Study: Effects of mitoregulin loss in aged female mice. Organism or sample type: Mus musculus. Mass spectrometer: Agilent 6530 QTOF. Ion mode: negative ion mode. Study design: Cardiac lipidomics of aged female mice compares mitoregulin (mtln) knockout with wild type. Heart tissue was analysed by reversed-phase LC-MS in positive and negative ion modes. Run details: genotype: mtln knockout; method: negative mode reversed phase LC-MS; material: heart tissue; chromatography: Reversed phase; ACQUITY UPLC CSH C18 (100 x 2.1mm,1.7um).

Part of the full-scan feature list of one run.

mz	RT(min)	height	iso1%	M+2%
346.2	0.83	2.2e3	29	-
263.0	0.83	7.1e2	-	-
201.0	0.83	6.4e2	-	-
103.0	0.83	6.2e2	-	-
131.1	0.84	6.7e2	-	-
325.1	0.87	1.8e3	23	-
343.1	0.87	8.0e2	-	-
163.0	0.89	3.0e3	-	-
121.0	0.89	7.2e2	-	-
219.1	0.89	5.7e2	-	-
203.1	1.03	8.9e3	13	-
162.0	1.03	6.6e2	-	-
339.1	1.12	2.2e3	-	-
379.1	1.13	9.2e2	-	-
388.2	1.13	7.5e2	35	-
242.2	1.14	1.1e4	14	-
261.1	1.14	7.9e2	-	-
351.1	1.14	7.2e2	-	-
297.1	1.15	4.1e3	23	-
469.4	1.16	7.6e2	-	-
270.2	1.18	1.0e3	-	-
353.1	1.18	5.7e2	-	-
451.2	1.19	2.6e3	-	-
449.2	1.20	7.5e3	25	-
365.1	1.20	1.9e3	28	-
309.2	1.20	1.5e3	-	-
293.2	1.21	3.2e3	19	9
459.2	1.22	2.8e4	24	5
452.2	1.22	6.4e2	-	-
475.2	1.24	1.1e3	30	-
265.1	1.25	3.4e3	16	13
213.1	1.26	6.5e2	-	-
431.2	1.27	6.7e2	-	-
297.1	1.28	2.1e3	22	-
293.1	1.43	5.2e3	21	-
239.2	1.44	9.4e2	-	-
311.2	1.47	3.2e3	22	-
549.3	1.48	1.2e3	36	-
126.9	1.60	9.8e3	-	-
471.3	1.64	5.6e2	-	-
